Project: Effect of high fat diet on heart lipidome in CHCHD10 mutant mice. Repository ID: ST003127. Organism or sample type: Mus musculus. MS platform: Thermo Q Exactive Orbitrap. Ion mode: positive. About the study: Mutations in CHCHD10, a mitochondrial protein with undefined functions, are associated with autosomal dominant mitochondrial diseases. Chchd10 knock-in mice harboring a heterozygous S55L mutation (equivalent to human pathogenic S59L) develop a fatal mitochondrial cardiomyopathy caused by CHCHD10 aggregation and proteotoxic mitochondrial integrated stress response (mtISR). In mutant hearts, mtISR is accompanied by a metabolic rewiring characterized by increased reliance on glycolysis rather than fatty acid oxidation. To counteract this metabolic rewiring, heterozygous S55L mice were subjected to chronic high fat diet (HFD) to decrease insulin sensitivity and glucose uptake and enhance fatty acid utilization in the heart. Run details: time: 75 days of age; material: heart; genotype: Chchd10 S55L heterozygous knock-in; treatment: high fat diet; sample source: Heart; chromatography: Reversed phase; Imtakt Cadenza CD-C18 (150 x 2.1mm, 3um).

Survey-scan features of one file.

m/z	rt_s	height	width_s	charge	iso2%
814.534	1112	1.6e7	10	1	18
778.573	1112	1.0e7	9	1	-
790.558	1115	2.6e7	10	1	-
726.543	1115	2.3e7	9	1	16
818.604	1118	3.0e7	13	1	-
786.502	1118	1.8e7	15	-	-
605.549	1119	7.6e6	14	1	-
786.600	1120	9.1e9	15	1	13
795.607	1120	1.4e7	27	-	-
848.617	1124	1.0e7	11	1	-
787.504	1124	8.2e6	6	-	-
750.542	1127	1.1e8	9	1	-
808.580	1127	3.3e7	16	1	-
824.554	1128	6.6e6	14	1	-
824.616	1130	7.0e6	14	1	-
718.537	1131	7.4e7	10	1	11
776.558	1131	2.9e7	9	1	-
862.630	1132	7.7e7	9	1	17
796.619	1134	7.1e7	10	1	12
768.553	1135	2.7e9	11	1	13
820.620	1135	4.7e7	11	1	27
627.534	1135	4.5e7	11	1	12
836.614	1137	1.1e9	11	1	16
733.621	1137	2.7e7	11	1	15
790.532	1137	1.7e7	16	1	-
768.611	1138	1.3e7	11	-	-
738.543	1138	7.0e6	10	1	-
794.568	1139	1.5e8	10	1	13
748.584	1139	1.8e7	10	1	14
812.615	1141	1.9e9	11	1	14
718.573	1141	4.4e7	10	1	-
812.551	1143	8.7e6	13	-	-
744.588	1145	1.7e8	9	1	-
774.599	1145	1.4e8	11	1	13
794.605	1145	7.9e7	10	1	-
745.620	1146	6.2e7	10	1	12
824.614	1146	4.9e7	9	1	15
766.535	1149	1.6e7	15	1	-
744.553	1150	1.6e9	10	1	12
603.535	1150	3.9e7	10	1	10
520.508	1151	2.9e7	10	1	7
538.519	1151	1.9e7	10	1	7
802.573	1153	1.4e7	10	1	15
806.568	1153	1.1e7	11	1	-
776.558	1154	1.1e9	10	1	14
720.589	1154	7.9e7	11	1	11
582.509	1154	6.3e6	9	1	-
752.557	1155	1.4e8	10	1	-
771.637	1155	3.7e7	11	1	12
782.568	1155	1.0e7	13	-	-
658.539	1155	9.5e6	10	1	18
746.604	1156	1.6e8	11	1	13
798.539	1156	1.3e7	11	1	21
635.539	1156	6.3e6	10	-	-
796.619	1159	7.3e7	9	1	13
800.615	1161	1.4e8	10	1	14
610.183	1161	3.0e7	9	1	38
770.605	1161	2.5e7	10	1	-
822.635	1161	1.9e7	10	1	14
860.612	1161	7.8e6	9	1	-
838.630	1162	1.1e9	10	1	16
546.524	1162	2.1e7	10	1	9
862.630	1163	3.2e7	10	1	-
564.534	1163	1.9e7	10	1	11
337.273	1164	6.5e6	17	1	-
653.549	1165	9.3e6	9	1	11
794.568	1166	6.9e8	10	1	14
755.574	1168	1.8e7	16	1	5
816.550	1168	1.3e7	13	1	-
608.524	1168	7.8e6	14	1	7
781.590	1169	6.3e6	10	1	-
770.569	1170	1.5e8	10	1	13
864.645	1170	1.7e7	14	1	17
820.619	1172	1.4e7	8	1	-
634.540	1173	6.4e7	8	1	10
772.620	1173	2.1e7	9	1	12
782.567	1174	1.1e7	9	1	-
617.513	1174	8.0e6	9	1	14
752.558	1176	5.0e8	9	1	13
663.453	1176	2.0e8	9	1	11
764.573	1176	9.6e7	8	1	17
1187.749	1176	4.4e7	10	1	26
702.542	1176	4.3e7	9	1	-
750.559	1176	3.8e7	8	1	-
680.479	1176	3.6e7	9	1	11
599.503	1176	2.8e7	9	1	11
1169.738	1176	1.4e7	8	1	29
774.542	1176	8.1e6	9	1	-
762.600	1177	7.2e8	9	1	12
779.577	1177	6.5e7	18	-	-
788.615	1181	5.7e9	13	1	14
759.637	1185	5.0e8	11	1	13
788.677	1185	1.7e7	14	-	-
536.612	1187	1.5e7	13	1	9
811.667	1188	1.5e8	13	1	15
796.583	1189	1.8e8	10	1	15
820.583	1189	8.9e6	10	1	-
758.568	1189	8.0e6	10	-	-
814.630	1190	8.8e8	12	1	15
755.578	1190	1.1e7	10	1	-
728.558	1192	1.1e8	10	1	13
780.590	1192	3.5e7	10	1	14
785.653	1193	2.5e8	10	1	13
658.540	1193	1.9e7	9	1	-
515.413	1193	8.8e6	8	1	-
532.439	1193	7.5e6	9	1	-
537.535	1195	1.4e8	9	1	7
638.655	1195	3.2e7	9	1	10
624.640	1195	1.2e7	9	1	10
807.634	1195	6.5e6	14	1	16
684.555	1196	1.4e7	10	1	15
822.634	1197	7.3e6	20	1	-
800.555	1202	1.1e7	8	1	-
778.574	1203	8.9e7	10	1	-
720.553	1204	1.0e7	9	1	10
746.569	1208	2.8e8	10	1	12
605.551	1208	7.4e6	10	1	10
831.694	1210	3.1e7	9	1	16
824.651	1210	1.7e7	9	1	13
848.651	1210	7.5e6	10	1	-
776.615	1212	7.6e6	10	1	-
840.646	1214	3.0e7	11	1	16
761.652	1214	2.4e7	9	1	11
684.202	1215	7.4e7	9	1	45
802.630	1215	7.1e7	12	1	14
772.585	1215	2.3e7	13	1	13
746.604	1215	1.4e7	11	1	-
634.540	1216	1.9e7	9	1	10
772.621	1216	1.3e7	12	-	-
866.662	1216	1.1e7	11	1	17
805.677	1216	9.3e6	11	1	15
813.682	1216	8.2e6	12	1	11
660.556	1217	4.0e7	9	1	12
665.511	1217	8.2e6	8	1	12
584.524	1218	8.9e6	11	1	10
795.634	1218	6.3e6	11	1	11
773.653	1220	1.4e8	11	1	13
686.571	1220	1.7e7	17	1	13
1189.765	1220	8.8e6	22	1	-
780.589	1224	1.0e8	9	1	-
804.588	1224	7.7e7	9	1	15
826.570	1224	9.2e6	12	1	-
850.667	1224	7.2e6	10	1	15
828.646	1224	6.6e6	16	1	18
799.667	1225	1.2e8	9	1	14
748.620	1225	5.5e7	10	1	12
802.571	1225	1.1e7	10	1	-
821.649	1227	6.6e6	10	1	12
774.633	1229	1.1e7	9	1	16
824.651	1229	1.1e7	12	1	-
548.540	1230	1.1e8	9	1	8
566.550	1230	8.9e7	9	1	9
588.532	1230	2.7e7	9	1	8
1154.075	1230	1.0e7	8	1	35
1181.038	1230	8.2e6	8	1	36
631.469	1231	8.3e6	10	1	12
610.540	1232	1.2e8	9	1	9
615.495	1232	3.3e7	9	1	9
575.503	1232	1.6e7	9	1	9
313.273	1232	1.1e7	9	1	1
636.555	1234	2.8e8	9	1	10
337.273	1234	1.9e7	9	1	2
619.529	1234	1.6e7	9	1	10
339.289	1234	1.3e7	9	1	3
641.510	1235	6.7e7	9	1	10
601.518	1235	2.6e7	9	1	10
657.484	1235	1.7e7	10	1	14
782.604	1236	2.4e7	12	1	14
592.566	1238	5.1e7	8	1	9
574.555	1238	5.0e7	8	1	9
614.548	1238	1.9e7	7	1	9
838.628	1240	7.8e6	13	1	-
704.558	1242	1.0e7	9	1	-
816.646	1243	1.3e8	12	1	15
780.589	1243	5.2e7	10	1	-
835.664	1243	4.7e7	10	1	16
813.683	1244	6.7e8	10	1	15
790.631	1244	1.3e8	10	1	13
730.573	1244	3.0e7	10	1	-
851.638	1244	6.3e6	10	1	21
812.613	1245	7.1e6	14	1	19
787.668	1250	8.4e8	9	1	14
605.584	1250	7.0e7	10	1	8
570.546	1250	2.1e7	9	1	9
610.539	1250	1.8e7	14	-	-
346.333	1250	9.9e6	8	1	-
299.257	1250	7.8e6	10	1	-
809.649	1251	6.7e7	12	1	14
825.622	1252	9.1e6	10	1	19
756.589	1256	1.2e7	11	1	-
842.661	1257	1.2e7	25	1	17
686.571	1262	3.4e7	8	1	-
627.535	1262	9.1e6	8	1	10
691.526	1263	1.6e7	8	1	-
564.644	1263	1.3e7	9	1	9
758.221	1264	4.2e7	8	1	56
662.571	1264	1.3e7	9	1	11
562.556	1264	8.1e6	8	1	7
580.566	1264	7.1e6	8	1	10
688.586	1265	2.2e7	9	1	12
693.541	1265	9.5e6	9	1	12
774.600	1265	9.3e6	11	1	14
748.584	1265	8.2e6	9	1	13
565.566	1269	1.4e8	9	1	8
666.686	1269	3.4e7	9	1	10
652.671	1269	1.4e7	9	1	11
587.548	1269	7.6e6	9	1	6
816.701	1269	6.8e6	11	1	5
786.600	1270	1.9e7	5	-	-
606.582	1270	6.6e6	11	1	9
832.662	1271	7.2e6	9	1	17
789.682	1275	1.2e7	11	1	12
806.647	1276	1.2e7	7	1	16
823.665	1277	2.0e7	9	1	15
784.665	1277	8.7e6	9	1	14
801.683	1278	1.6e8	10	1	14
683.500	1279	8.7e6	10	1	21
662.571	1280	1.3e8	10	1	-
667.526	1280	3.7e7	11	1	-
586.540	1280	1.5e7	10	-	-
645.544	1280	1.1e7	7	1	-
591.495	1280	8.4e6	11	1	9
551.503	1280	7.3e6	10	1	8
688.586	1282	1.3e7	10	1	13
633.485	1282	8.7e6	12	1	11
612.556	1283	1.3e8	10	1	9
617.511	1283	4.0e7	12	1	10
577.518	1283	3.6e7	10	1	9
313.273	1283	1.9e7	10	1	2
629.550	1283	8.5e6	13	1	11
638.571	1284	2.3e8	15	1	10
339.289	1284	5.2e7	10	1	2
776.652	1284	1.1e7	11	1	14
621.544	1284	8.4e6	11	1	10
643.526	1285	6.4e7	17	1	-
603.534	1285	3.7e7	14	1	9
659.500	1285	1.4e7	17	1	11
698.254	1285	9.3e6	10	1	45
669.542	1290	1.3e7	9	1	11
664.586	1291	4.2e7	9	1	12
616.563	1292	2.2e7	9	1	9
576.571	1294	8.1e7	8	1	9
594.581	1294	8.0e7	8	1	9
646.612	1294	4.1e7	9	1	11
628.602	1294	2.9e7	9	1	11
668.594	1294	1.3e7	11	1	13
341.304	1294	1.1e7	8	1	3
337.273	1294	9.9e6	9	1	-
620.597	1298	5.5e7	9	1	10
602.586	1298	4.6e7	9	1	10
642.579	1298	1.8e7	9	1	10
844.677	1298	7.4e6	12	1	17
818.662	1298	6.5e6	11	1	39
688.587	1299	6.3e6	9	1	-
832.239	1301	1.4e7	8	1	65
815.699	1302	3.2e8	8	1	15
837.680	1303	4.1e7	9	1	15
870.694	1305	6.7e6	10	1	18
608.597	1316	1.3e7	8	1	10
690.603	1316	1.3e7	10	1	13
590.587	1316	1.1e7	8	1	9
772.273	1317	1.3e7	10	1	57
634.613	1320	2.5e7	10	1	11
616.602	1320	1.9e7	8	1	11
656.594	1320	1.1e7	8	1	10
834.678	1320	7.4e6	8	1	16
812.696	1320	6.5e6	8	1	15
592.675	1321	3.5e7	10	1	10
694.717	1321	1.1e7	8	1	12
593.598	1322	3.7e7	8	1	9
671.557	1327	1.2e7	9	1	12
666.602	1328	4.3e7	9	1	12
645.542	1328	3.5e7	9	1	11
605.550	1328	2.7e7	8	1	-
614.571	1328	1.7e7	8	1	11
579.534	1328	8.6e6	8	1	-
619.527	1328	8.5e6	8	1	10
631.565	1328	6.8e6	11	1	12
640.587	1329	1.1e8	8	1	10
341.304	1329	1.5e7	8	1	3
339.289	1329	1.5e7	9	1	-
581.550	1330	7.5e6	8	1	10
563.539	1330	6.7e6	8	1	8
648.628	1331	7.2e7	13	1	11
630.618	1331	5.2e7	13	1	11
670.610	1331	2.2e7	12	1	11
622.613	1335	9.1e7	8	1	10
604.602	1335	7.8e7	8	1	9
644.594	1335	2.2e7	8	1	10
846.291	1340	1.1e7	8	1	69
744.591	1343	2.8e7	9	1	15
727.565	1343	2.1e7	8	1	16
814.669	1348	3.8e8	8	1	19
647.502	1348	2.8e7	9	1	-
668.654	1349	6.3e6	9	1	12
636.628	1350	6.5e7	8	1	11
618.617	1350	5.3e7	8	1	10
623.502	1353	1.4e7	8	1	-
683.598	1353	7.1e6	7	1	-
573.487	1354	8.8e6	8	1	-
682.597	1354	8.4e6	7	-	-
920.310	1354	7.7e6	8	1	77
708.612	1354	6.8e6	9	1	18
798.641	1354	6.5e6	10	1	20
599.503	1357	5.6e8	12	1	-
602.512	1357	8.3e6	12	1	-
694.633	1358	6.3e6	14	1	15
668.617	1361	1.4e7	9	1	13
642.602	1361	7.6e6	9	1	11
625.518	1362	4.2e7	12	1	-
650.643	1364	7.0e7	8	1	11
632.633	1364	5.7e7	8	1	11
994.328	1368	6.4e6	8	1	84
601.517	1371	1.6e8	18	1	9
627.534	1371	3.8e7	15	1	-
853.680	1383	7.4e6	12	-	-
812.653	1384	1.6e9	9	1	19
795.627	1384	7.9e8	9	1	19
882.731	1384	3.8e7	11	1	21
855.681	1384	2.2e7	9	1	27
839.664	1384	2.0e7	11	1	20
645.487	1384	1.8e7	8	1	-
713.549	1384	1.8e7	9	1	18
535.377	1384	1.5e7	8	1	-
603.440	1384	1.4e7	9	1	12
467.315	1384	1.4e7	8	1	-
577.424	1384	1.2e7	8	1	10
455.315	1384	9.8e6	8	1	-
523.378	1384	9.2e6	9	1	-
671.502	1384	8.8e6	9	1	20
591.440	1384	8.8e6	8	1	6
896.746	1384	8.5e6	9	1	34
441.299	1384	7.7e6	9	1	-
763.601	1384	6.3e6	8	1	23
777.617	1384	6.2e6	9	1	26
868.716	1385	1.2e7	11	1	23
817.609	1385	1.0e7	11	1	23
509.362	1385	9.7e6	9	1	-
659.502	1385	8.9e6	8	1	12
399.252	1385	8.5e6	9	1	-
854.703	1386	1.1e7	12	-	-
812.717	1386	7.6e6	9	-	-
828.684	1389	7.2e6	8	1	17
648.737	1391	8.4e6	8	1	12
764.675	1397	1.1e7	11	1	-
790.691	1398	1.1e7	14	1	-
816.706	1402	1.4e7	14	1	-
577.518	1402	1.1e7	22	-	-
842.722	1406	1.7e7	12	1	-
894.752	1407	3.7e7	11	1	-
868.738	1407	1.8e7	16	1	-
892.737	1407	8.0e6	10	1	-
798.674	1407	7.6e6	8	1	20
944.768	1408	3.5e7	8	1	-
918.753	1409	1.1e7	14	1	-
968.768	1410	1.1e7	8	1	-
880.716	1414	2.7e8	8	1	22
863.690	1414	9.2e7	8	1	22
766.691	1414	1.0e7	10	1	-
885.671	1414	6.3e6	8	1	18
996.799	1415	7.2e6	14	1	-
818.722	1416	4.8e7	11	1	-
792.706	1416	3.1e7	10	1	-
970.784	1416	2.0e7	11	1	-
844.737	1419	9.8e7	11	1	-
896.768	1421	3.5e8	10	1	-
901.723	1421	9.3e6	13	1	-
980.862	1421	7.3e6	8	1	-
870.753	1422	1.7e8	11	1	-
920.768	1424	1.2e8	8	1	-
946.783	1424	1.0e8	10	1	-
998.814	1428	1.1e7	13	1	-
884.769	1428	9.1e6	8	1	-
858.753	1428	9.1e6	10	1	22
922.783	1430	2.5e8	8	1	-
972.799	1430	2.5e7	19	1	-
927.739	1430	8.3e6	7	1	-
794.722	1432	3.8e7	11	1	-
768.706	1433	8.3e6	12	1	20
846.753	1434	3.6e8	10	1	18
820.737	1434	1.3e8	11	1	19
930.846	1434	1.4e7	10	1	20
916.831	1434	1.1e7	10	1	-
898.784	1436	1.3e9	10	1	22
903.739	1436	2.4e7	11	1	-
954.845	1436	8.5e6	8	1	-
575.503	1436	6.4e6	11	-	-
872.769	1437	9.0e8	11	1	21
982.877	1437	3.1e7	10	1	28
968.862	1437	2.3e7	10	1	-
942.846	1437	2.1e7	10	1	-
956.861	1438	2.7e7	11	1	25
877.724	1438	1.7e7	12	1	-
940.833	1438	6.7e6	12	-	-
928.831	1438	6.7e6	11	1	-
948.799	1439	1.2e8	22	1	-
974.814	1439	3.0e7	19	1	-
860.769	1444	3.4e7	8	1	20
834.753	1444	1.5e7	11	1	-
808.737	1444	8.8e6	11	1	25
